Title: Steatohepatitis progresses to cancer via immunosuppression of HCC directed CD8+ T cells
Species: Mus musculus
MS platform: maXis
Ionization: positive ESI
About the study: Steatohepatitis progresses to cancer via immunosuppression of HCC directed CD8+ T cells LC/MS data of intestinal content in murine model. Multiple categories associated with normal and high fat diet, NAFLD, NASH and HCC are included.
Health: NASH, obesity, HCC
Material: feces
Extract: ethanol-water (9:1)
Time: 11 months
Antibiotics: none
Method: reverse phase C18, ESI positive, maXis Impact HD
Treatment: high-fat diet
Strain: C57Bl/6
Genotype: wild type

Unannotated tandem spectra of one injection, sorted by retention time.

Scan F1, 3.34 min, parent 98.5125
77.9992:20
87.0041:100
90.0087:21
90.9502:14
96.0111:90

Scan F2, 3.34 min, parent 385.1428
86.0943:5
116.0708:6
124.0783:22
180.0756:6
180.1016:100
181.1050:6
182.1083:7
260.0581:9
273.1183:7
303.1696:98
304.1711:25
305.1863:5
349.2016:6
383.2043:10

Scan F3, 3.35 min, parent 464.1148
157.0976:16
220.0942:15
280.0567:20
325.1515:15
341.1120:27
359.1245:77
360.1229:29
377.1118:19
377.1430:80
378.1406:19
410.2774:22
429.2970:18
441.1007:100
462.1817:22

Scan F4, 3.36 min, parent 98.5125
86.0060:14
87.0043:100
95.0109:13
96.0083:94

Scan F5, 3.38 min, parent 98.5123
86.0070:58
87.0071:100
90.9488:24
95.0296:29
96.0095:75

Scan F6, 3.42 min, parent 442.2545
86.0997:18
116.0693:63
153.1047:29
183.1481:17
200.1288:67
215.1360:44
228.1201:93
325.2338:21
327.1899:100
328.1921:45
379.1556:18
439.2939:19
440.2873:26
442.2533:25

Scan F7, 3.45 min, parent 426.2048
132.0986:3
157.1006:3
166.0843:4
180.1009:100
181.1042:8
227.1027:3
254.1179:3
267.0972:3
305.1852:47
306.1915:8
342.0833:3
353.2488:3
424.1846:11
424.2890:3

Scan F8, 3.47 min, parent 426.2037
133.1015:7
162.0953:6
180.1011:100
181.1046:7
201.1279:8
270.1986:6
291.1991:6
305.1554:6
305.1873:38
326.1196:7
335.0503:6
366.1312:6
424.1830:19
426.2095:7

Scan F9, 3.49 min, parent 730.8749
120.0816:14
159.1177:9
313.2381:11
318.1635:8
385.2175:22
534.2334:9
572.3043:14
629.7982:14
665.3281:31
665.7839:9
665.8265:10
698.3474:10
699.3510:9
730.8772:100

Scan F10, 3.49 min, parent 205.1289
99.0493:6
104.0618:4
113.0333:6
140.9982:4
157.0863:5
159.0032:6
160.8853:12
163.0015:4
165.0042:5
174.1348:4
178.1189:16
187.0549:3
193.0553:3
205.1296:100

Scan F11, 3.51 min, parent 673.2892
212.1275:9
215.1365:8
283.1421:7
285.1609:8
343.1646:29
344.1742:98
345.1856:12
397.2227:7
469.2556:12
504.2155:12
522.2206:7
540.2223:7
548.2014:8
673.2894:100

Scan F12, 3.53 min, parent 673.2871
267.0838:17
307.1116:14
343.1587:33
344.1755:71
345.1558:14
345.1815:16
491.6844:19
530.1708:15
530.7022:15
539.5986:15
548.1934:24
558.2460:25
638.1877:15
673.2931:100

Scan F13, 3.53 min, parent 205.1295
121.9646:10
151.1087:10
158.9774:9
165.0121:9
178.1182:15
181.0260:16
181.1485:9
181.9913:8
186.0935:9
187.1445:8
193.0662:11
196.1321:9
202.1441:13
205.1279:100

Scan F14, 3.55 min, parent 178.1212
117.9818:6
131.0042:8
149.0017:7
150.0130:6
153.0123:6
160.9840:6
164.9920:10
166.0125:5
166.0757:6
169.0164:12
175.0586:5
178.1233:100

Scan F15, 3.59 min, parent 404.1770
116.0710:12
214.1392:9
223.1284:10
230.1186:15
236.0976:10
261.1043:12
271.0864:10
339.2285:12
351.2386:10
358.1779:16
359.2168:10
386.1689:30
387.1691:12
404.1779:100

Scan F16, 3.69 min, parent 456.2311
116.0694:100
150.0659:8
168.1358:11
213.1212:8
245.1608:8
245.1871:9
263.1431:8
267.1396:9
341.1671:32
407.9456:8
431.9315:8
436.2617:8
453.2113:11
454.2153:13

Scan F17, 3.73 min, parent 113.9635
86.0686:12
90.9472:42
108.9598:9
113.9633:100

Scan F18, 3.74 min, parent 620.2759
116.0690:12
167.0805:21
177.1012:12
185.0881:16
187.1082:15
217.1313:52
245.1267:33
261.0890:15
263.1357:25
360.1946:28
431.2640:21
617.3578:12
618.3397:10
620.2792:100

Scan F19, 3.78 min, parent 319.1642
124.0776:13
134.0570:16
148.0739:90
149.0798:17
166.0862:100
176.0704:31
194.0799:90
195.0742:10
221.1493:12
273.1577:18
291.1662:11
293.7555:10
301.1542:78
319.1604:61

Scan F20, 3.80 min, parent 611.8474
185.1004:12
200.1002:38
213.0882:10
229.1527:100
230.1565:21
264.1315:10
284.1627:11
512.2994:25
512.7994:17
514.3052:16
548.2461:14
609.3273:23
610.3268:16
611.8456:88

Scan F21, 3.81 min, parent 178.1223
74.9537:7
91.0544:8
98.9717:13
108.0884:8
133.1008:8
134.9983:8
135.1142:7
137.9695:9
149.0082:10
157.9941:10
159.9989:10
167.0154:5
168.1022:9
178.1242:100

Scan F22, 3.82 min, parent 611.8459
141.1045:14
200.1024:73
226.1172:19
226.1528:14
229.1523:100
269.1581:14
319.1233:19
400.2003:16
412.7076:15
434.1898:16
443.1841:18
512.2912:24
603.3487:17
611.8514:26

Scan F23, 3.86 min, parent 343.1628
95.0865:9
116.0683:7
139.0408:7
203.1326:9
205.1938:10
212.1511:9
230.1083:9
245.1505:10
260.0739:11
261.9402:10
280.0373:10
291.1918:15
325.1924:12
343.1605:100

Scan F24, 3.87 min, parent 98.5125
87.0041:100
96.0075:21
96.9652:11

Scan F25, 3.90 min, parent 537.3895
129.1058:19
130.0851:20
147.1144:16
159.1122:31
161.1328:24
171.0099:16
337.2468:19
339.1875:17
498.4900:41
501.3690:39
519.3819:23
534.2933:20
535.3762:31
537.3953:100

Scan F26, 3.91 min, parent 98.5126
78.0048:21
87.0057:100
88.0222:37
96.0122:87

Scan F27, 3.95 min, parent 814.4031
120.0785:28
184.1092:21
212.1021:23
239.1133:22
262.1124:39
354.1386:33
464.1932:21
565.3299:22
692.3345:21
761.3809:26
761.8763:42
805.4321:64
806.4058:58
814.4014:100

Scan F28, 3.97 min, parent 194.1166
79.0565:11
132.9529:5
135.0240:9
135.0462:39
152.9980:9
167.0711:10
171.0253:15
171.9826:21
181.0468:14
182.1136:12
183.0870:10
186.0715:13
187.0121:8
194.1196:100

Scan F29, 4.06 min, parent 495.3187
146.0279:3
184.1286:7
190.0879:17
213.0895:7
213.1225:100
214.1240:18
215.1414:3
283.1994:5
297.1310:4
304.1591:8
305.1554:4
312.1899:9
369.1335:3
495.3157:7

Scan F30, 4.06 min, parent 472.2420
138.0916:6
168.0649:14
180.1000:100
181.1023:11
303.1679:26
304.1746:6
347.1590:27
348.1670:9
351.1842:6
369.1972:14
439.2367:8
451.1644:25
470.2866:7
472.2430:66
